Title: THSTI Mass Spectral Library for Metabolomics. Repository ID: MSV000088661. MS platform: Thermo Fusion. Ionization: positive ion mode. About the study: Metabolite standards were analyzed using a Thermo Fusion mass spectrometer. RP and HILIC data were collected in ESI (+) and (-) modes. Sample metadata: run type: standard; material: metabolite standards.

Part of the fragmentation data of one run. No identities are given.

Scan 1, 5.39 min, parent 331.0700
**Major, >50%** 185.0122, 203.0228
**Moderate, 15-50%** 141.0233, 159.0343, 221.0352
**Minor, <15%** 92.0230, 139.0076, 167.0027, 288.7462

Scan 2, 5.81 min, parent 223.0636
**Major, >50%** 56.8905, 84.9603, 93.9360, 179.0741, 209.0124, 214.8662

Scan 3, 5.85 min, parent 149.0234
**Major, >50%** 84.9599, 102.9705
**Moderate, 15-50%** 120.9810
**Minor, <15%** 116.9869, 121.0292, 134.9975, 138.9915, 143.9976

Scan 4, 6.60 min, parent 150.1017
**Major, >50%** 84.9599
**Moderate, 15-50%** 134.0759
**Minor, <15%** 85.9636, 102.9705, 108.0725, 121.0852, 122.0831, 122.0876, 132.0647, 133.0618, 133.0677, 133.0721, 134.0696, 147.0839, 148.0914, 150.1029

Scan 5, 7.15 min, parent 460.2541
**Major, >50%** 102.0916
**Moderate, 15-50%** 123.1179
**Minor, <15%** 55.0271, 123.1641, 128.1079, 162.8044, 324.1021

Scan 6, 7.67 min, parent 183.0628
**Major, >50%** 90.9483, 105.0343
**Moderate, 15-50%** 82.9784, 84.9601, 95.0497, 138.0373

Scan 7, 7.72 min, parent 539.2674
**Major, >50%** 539.2676
**Moderate, 15-50%** 481.2635
**Minor, <15%** 52.0094, 123.1177, 142.0237, 178.8346, 199.2144, 284.1884, 381.8736

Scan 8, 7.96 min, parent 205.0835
**Major, >50%** 173.5251
**Moderate, 15-50%** 84.9602, 173.5158
**Minor, <15%** 52.3335, 54.1060, 69.3708, 83.5268, 91.2310, 101.3745, 105.9153, 127.2864, 181.3087, 200.3468

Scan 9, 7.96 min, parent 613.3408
**Major, >50%** 613.3410
**Minor, <15%** 65.8826, 69.9798, 74.0686, 152.9451, 163.8766, 187.2184, 237.7398, 300.8215, 301.2850, 338.3120, 401.9691

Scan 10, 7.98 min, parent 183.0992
**Major, >50%** 84.9605, 105.0344
**Moderate, 15-50%** 55.9363, 90.9483, 103.1049, 144.9388, 180.1374, 180.1641

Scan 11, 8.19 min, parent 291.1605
**Major, >50%** 291.1605
**Minor, <15%** 64.9389, 142.1059, 145.0506, 202.1083, 263.0190, 281.9642

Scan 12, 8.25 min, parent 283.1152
**Major, >50%** 134.0966
**Moderate, 15-50%** 114.9622
**Minor, <15%** 152.1803, 211.1368, 212.1405

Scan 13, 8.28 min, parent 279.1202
**Major, >50%** 149.0235
**Moderate, 15-50%** 119.0502, 128.0633
**Minor, <15%** 57.0673, 58.0009, 80.9486, 84.9331, 125.8470, 143.0865, 150.0280, 219.0588, 258.9126

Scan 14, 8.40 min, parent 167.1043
**Major, >50%** 84.9604
**Moderate, 15-50%** 104.9490
**Minor, <15%** 88.9910, 90.9484, 102.9710, 106.0049, 106.9645, 107.0014, 107.0860, 120.9441, 121.0173, 141.8938

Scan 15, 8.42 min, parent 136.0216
**Major, >50%** 84.9604, 136.0217
**Moderate, 15-50%** 109.0108
**Minor, <15%** 66.9515, 88.9913, 91.0550, 95.0500, 102.9711, 106.9981, 107.0017, 107.0499, 109.0654

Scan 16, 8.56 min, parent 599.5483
**Major, >50%** 140.1435, 599.5491
**Moderate, 15-50%** 460.4171, 487.4268
**Minor, <15%** 71.0153, 84.8816, 134.9370, 153.8895, 158.8990, 197.8281, 301.2984, 348.2905, 374.3058, 486.4291

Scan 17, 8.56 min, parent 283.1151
**Major, >50%** 134.0966
**Moderate, 15-50%** 114.9622, 211.1369
**Minor, <15%** 110.9265, 136.0579

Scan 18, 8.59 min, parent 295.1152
**Major, >50%** 84.9605, 192.9115
**Moderate, 15-50%** 55.9966, 114.0872, 120.0089, 158.1928, 174.9010

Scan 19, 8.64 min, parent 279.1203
**Major, >50%** 149.0235
**Minor, <15%** 80.9484, 83.8951, 84.9603, 219.0589, 226.8944

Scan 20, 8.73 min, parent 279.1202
**Major, >50%** 149.0235
**Minor, <15%** 72.0382, 84.9601, 101.8734, 158.9286, 183.1050, 219.0588, 226.8951, 233.0403, 246.8476

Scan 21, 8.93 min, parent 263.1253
**Major, >50%** 84.9600
**Moderate, 15-50%** 174.9014, 192.9125
**Minor, <15%** 54.9947, 125.8960, 127.9336, 132.1123, 163.0515, 181.7792, 203.1316

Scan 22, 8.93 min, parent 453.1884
**Major, >50%** 453.1885
**Minor, <15%** 84.0814, 87.0030, 94.8576, 114.1109, 123.1176, 145.0506, 202.1083, 397.1454

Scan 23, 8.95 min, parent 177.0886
**Major, >50%** 84.9605
**Moderate, 15-50%** 116.9721, 117.9807, 118.9676, 131.0859
**Minor, <15%** 56.9919, 91.0550, 98.9620, 102.9709, 116.0629, 119.9763, 136.9037, 155.9229

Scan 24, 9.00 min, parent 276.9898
**Major, >50%** 88.0223
**Minor, <15%** 58.0624, 110.1416, 143.8732, 220.1221, 234.7478, 235.1703, 239.8301, 249.1249

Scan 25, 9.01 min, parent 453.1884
**Major, >50%** 453.1887
**Minor, <15%** 58.0021, 123.1174, 198.7646, 202.1085

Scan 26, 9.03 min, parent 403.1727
**Major, >50%** 81.0705, 102.0921, 123.1175, 145.0505, 202.1084, 403.1787
**Moderate, 15-50%** 156.1549, 274.7309

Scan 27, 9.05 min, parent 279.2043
**Major, >50%** 149.0235
**Moderate, 15-50%** 84.9604, 219.0570
**Minor, <15%** 80.9485, 84.9578, 96.9078, 147.0927, 152.8495, 156.9624, 158.9290, 176.9392, 186.9243, 201.0473, 279.2065

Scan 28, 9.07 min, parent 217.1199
**Major, >50%** 84.9603, 95.0862
**Moderate, 15-50%** 152.8647, 203.0205

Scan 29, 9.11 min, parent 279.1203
**Major, >50%** 149.0235
**Moderate, 15-50%** 219.0570
**Minor, <15%** 78.1139, 84.9604, 90.0794, 158.9288, 201.0474, 243.8111

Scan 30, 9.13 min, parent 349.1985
**Major, >50%** 109.1021, 349.2019
**Moderate, 15-50%** 63.8921, 109.0656, 114.9680, 116.1461, 118.0922, 123.1177, 135.0809, 182.0582, 182.9732, 202.1081, 219.1745, 239.8509, 301.1707, 339.2550, 346.1918

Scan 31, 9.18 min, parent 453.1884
**Major, >50%** 453.1881
**Minor, <15%** 106.9269, 109.1039, 123.1176, 136.9239, 202.1088, 273.9457, 322.9312, 336.7396, 368.9726, 435.7042

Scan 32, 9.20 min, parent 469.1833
**Major, >50%** 423.1770, 451.1733
**Moderate, 15-50%** 422.1731, 452.1844
**Minor, <15%** 57.9670, 83.8745, 96.8760, 97.8907, 101.9176, 202.1087, 314.9659, 335.9283

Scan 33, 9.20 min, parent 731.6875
**Major, >50%** 323.9638, 350.9751
**Moderate, 15-50%** 117.0581, 349.9696, 393.7872, 399.8732, 450.8712, 501.3585, 576.7692, 604.7881, 617.1297
**Minor, <15%** 55.0639, 83.1101, 155.9899, 171.9846, 206.2319, 448.8557

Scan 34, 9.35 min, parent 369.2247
**Major, >50%** 229.0747, 269.1063, 281.1362, 333.1741, 351.1842
**Moderate, 15-50%** 195.1005, 209.1165, 211.0658, 241.1131, 247.0874, 251.0977, 369.2269
**Minor, <15%** 93.0706, 202.1084, 213.0808, 228.8304, 239.0973, 241.1001, 243.0922, 257.0712, 272.0172, 287.1177

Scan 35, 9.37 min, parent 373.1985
**Major, >50%** 217.0813, 373.2000
**Moderate, 15-50%** 90.9773, 120.1410, 123.1177, 202.1086, 273.1089
**Minor, <15%** 54.9540, 60.9810, 160.9543, 279.9597

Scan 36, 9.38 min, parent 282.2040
**Major, >50%** 134.0965, 250.1802
**Moderate, 15-50%** 211.1366
**Minor, <15%** 83.9649, 95.0864, 101.0539, 107.0866, 121.9164, 210.1284, 239.9230, 245.1920

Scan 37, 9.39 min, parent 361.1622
**Major, >50%** 136.0502, 361.1650
**Moderate, 15-50%** 58.9397, 69.0936, 69.8913, 70.9762, 92.9954, 107.0474, 150.8201, 191.1054, 205.0845, 236.1279, 264.9182, 286.3575

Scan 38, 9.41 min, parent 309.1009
**Major, >50%** 84.9601
**Moderate, 15-50%** 207.0695
**Minor, <15%** 102.9705, 116.9862, 120.9810, 139.0069, 157.0175, 167.0018, 171.0331, 185.0123, 209.0850, 221.0850, 225.0800, 227.0960, 231.0695, 235.0644, 239.0956, 249.0800, 253.0750, 267.0906, 281.1068, 309.1012

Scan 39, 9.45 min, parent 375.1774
**Major, >50%** 302.1865
**Moderate, 15-50%** 209.1286, 292.2022, 293.1862
**Minor, <15%** 126.0552, 202.1077, 210.1121, 218.1288, 219.1127, 274.1912, 275.1758, 302.1658, 343.2259, 358.2497, 375.1772

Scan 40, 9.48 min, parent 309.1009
**Major, >50%** 84.9599, 102.9705
**Moderate, 15-50%** 120.9810, 134.9966, 207.0693
**Minor, <15%** 81.0706, 91.0547, 93.0707, 95.0858, 97.0654, 105.0707, 107.0863, 109.1020, 116.9868, 119.0861, 133.1023, 157.1021, 185.0134, 225.0818, 235.0658, 267.0928, 309.1042

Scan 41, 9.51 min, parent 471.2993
**Major, >50%** 273.1376
**Moderate, 15-50%** 255.1271, 291.1481
**Minor, <15%** 237.1164, 256.1303, 274.1409, 287.1532, 305.1637

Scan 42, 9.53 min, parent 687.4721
**Major, >50%** 273.1377
**Moderate, 15-50%** 255.1270, 291.1482, 471.2998
**Minor, <15%** 256.1304, 274.1409, 287.1532, 305.1636, 472.3028

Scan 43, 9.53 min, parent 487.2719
**Major, >50%** 253.0887, 271.0993
**Moderate, 15-50%** 289.1098
**Minor, <15%** 173.9977, 179.0518, 188.0131, 198.0338, 201.0208, 205.0675, 207.0831, 212.0500, 215.0366, 240.0811, 250.0651, 251.0730, 252.0929, 254.0922, 269.0834, 270.1053, 272.1023, 285.1149, 303.1261

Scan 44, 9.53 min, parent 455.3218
**Major, >50%** 257.1599, 275.1705
**Moderate, 15-50%** 239.1493
**Minor, <15%** 221.1396, 240.1510, 253.1648, 258.1619, 271.1756, 276.1729, 289.1862, 455.3222

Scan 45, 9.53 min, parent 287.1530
**Major, >50%** 255.1270, 273.1375
**Minor, <15%** 209.1212, 237.1163, 256.1305, 269.1426, 271.1219, 274.1409, 287.1531

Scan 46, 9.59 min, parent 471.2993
**Major, >50%** 273.1375
**Moderate, 15-50%** 255.1264
**Minor, <15%** 52.0067, 57.0440, 61.8953, 64.9235, 119.9957, 200.1398, 202.1093, 216.8698, 244.2233, 257.1148, 270.8282, 291.1499, 386.4526

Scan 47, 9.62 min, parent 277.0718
**Major, >50%** 235.1695
**Moderate, 15-50%** 107.0864, 179.1068
**Minor, <15%** 52.9008, 81.0706, 91.0547, 93.0706, 105.0705, 119.0862, 121.1022, 127.9461, 153.9169, 219.1389

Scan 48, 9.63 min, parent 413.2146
**Major, >50%** 195.1009
**Moderate, 15-50%** 51.9895, 79.9388, 115.9061, 119.1068, 123.1179, 202.1087, 241.0757, 283.0150, 298.7160, 299.2875, 315.9998, 322.8388, 345.1695, 362.9830, 395.9632

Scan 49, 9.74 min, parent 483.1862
**Major, >50%** 119.0857, 215.0402
**Moderate, 15-50%** 233.0507, 349.1136
**Minor, <15%** 129.0034, 131.0200, 143.0201, 147.0141, 153.0047, 157.0347, 159.0153, 161.0307, 169.0348, 171.0140, 185.0311, 187.0454, 189.0259, 216.0423, 231.0372, 273.0976, 277.0950, 291.1082

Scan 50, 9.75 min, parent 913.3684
**Major, >50%** 185.0124, 453.1588, 471.1695, 499.1644
**Moderate, 15-50%** 143.0018, 251.0593, 259.0643, 277.0750, 365.0912
**Minor, <15%** 98.9756, 124.9913, 161.0120, 203.0226, 233.0489, 295.0856, 319.0857, 437.1945, 438.1971, 454.1619, 472.1714, 485.1847, 500.1684

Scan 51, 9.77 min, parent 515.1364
**Major, >50%** 119.0857, 207.0104, 225.0210, 249.0210
**Moderate, 15-50%** 144.9584, 200.9846, 246.9901, 247.0420, 251.0367, 261.0210, 263.0367, 275.0365, 279.0323, 291.0314, 305.0475, 335.0576
**Minor, <15%** 132.9585, 188.9847, 267.0318, 281.0471, 309.0419, 469.1308

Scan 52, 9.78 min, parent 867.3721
**Major, >50%** 453.1652
**Moderate, 15-50%** 437.1937
**Minor, <15%** 52.9410, 54.9909, 282.0233, 282.8966, 438.1993, 454.1741

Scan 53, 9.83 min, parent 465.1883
**Major, >50%** 465.1888
**Minor, <15%** 81.0710, 86.9338, 94.1142, 101.1153, 107.0863, 119.0865, 165.1285, 202.1080, 224.0447, 224.1785, 239.8731, 263.1298, 299.0016, 331.1166, 332.3752, 438.1093

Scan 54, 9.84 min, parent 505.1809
**Major, >50%** 437.1937
**Minor, <15%** 71.9402, 76.0091, 102.0922, 123.1175, 128.0548, 202.1086, 236.2527, 269.1122, 305.9130, 347.8653, 405.1692, 406.1699, 438.1989

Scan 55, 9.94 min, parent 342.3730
**Major, >50%** 342.3734
**Minor, <15%** 57.9186, 84.9603, 95.0861, 113.8555, 174.1866, 223.1130, 230.2497, 240.2337, 296.2969

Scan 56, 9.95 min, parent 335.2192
**Major, >50%** 335.2218
**Moderate, 15-50%** 81.0705, 90.0733, 90.9774, 93.0707, 98.0437, 107.0863, 117.9219, 123.1177, 123.8588, 128.8400, 135.0817, 202.1087

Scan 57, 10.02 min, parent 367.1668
**Major, >50%** 90.9774
**Moderate, 15-50%** 58.9154, 94.0222, 95.0862, 112.0712, 136.1770, 216.1058, 225.8890, 233.2509, 251.1146, 254.1908, 296.2207, 335.2085, 346.3474

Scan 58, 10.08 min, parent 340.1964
**Major, >50%** 97.1018, 200.2382
**Moderate, 15-50%** 53.9253, 82.0279, 83.0862, 84.9604, 95.0860, 107.0862, 109.1021, 139.9495, 172.2072, 266.2148, 304.3282

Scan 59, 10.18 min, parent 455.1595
**Major, >50%** 455.1599
**Moderate, 15-50%** 263.1304
**Minor, <15%** 52.0560, 119.0865, 195.2237, 219.2700, 222.1195, 262.8473, 308.1643, 341.2092

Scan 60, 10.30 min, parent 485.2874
**Major, >50%** 485.2873
**Moderate, 15-50%** 359.2189
**Minor, <15%** 54.0285, 54.9615, 70.9657, 118.9691, 125.0925, 220.9364, 252.3161, 261.1844, 276.2218, 313.2159, 341.2114, 450.9300, 453.2639, 467.2798

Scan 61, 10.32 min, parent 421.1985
**Major, >50%** 421.1989
**Moderate, 15-50%** 90.9769, 340.3217
**Minor, <15%** 56.0789, 90.9746, 102.0918, 202.1089, 271.8745, 283.2653, 337.6620

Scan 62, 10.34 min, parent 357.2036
**Major, >50%** 90.9769
**Moderate, 15-50%** 296.3331, 338.3813, 357.2057
**Minor, <15%** 72.9660, 166.9436, 198.0552, 220.9358, 311.2086, 323.0589, 325.1470, 343.1598

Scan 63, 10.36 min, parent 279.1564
**Major, >50%** 149.0235
**Moderate, 15-50%** 219.0570
**Minor, <15%** 80.9485, 81.0706, 84.9605, 88.1026, 93.0705, 95.0862, 105.0340, 105.0706, 150.0278, 158.9291, 176.9397, 186.9229, 201.0479, 204.9351
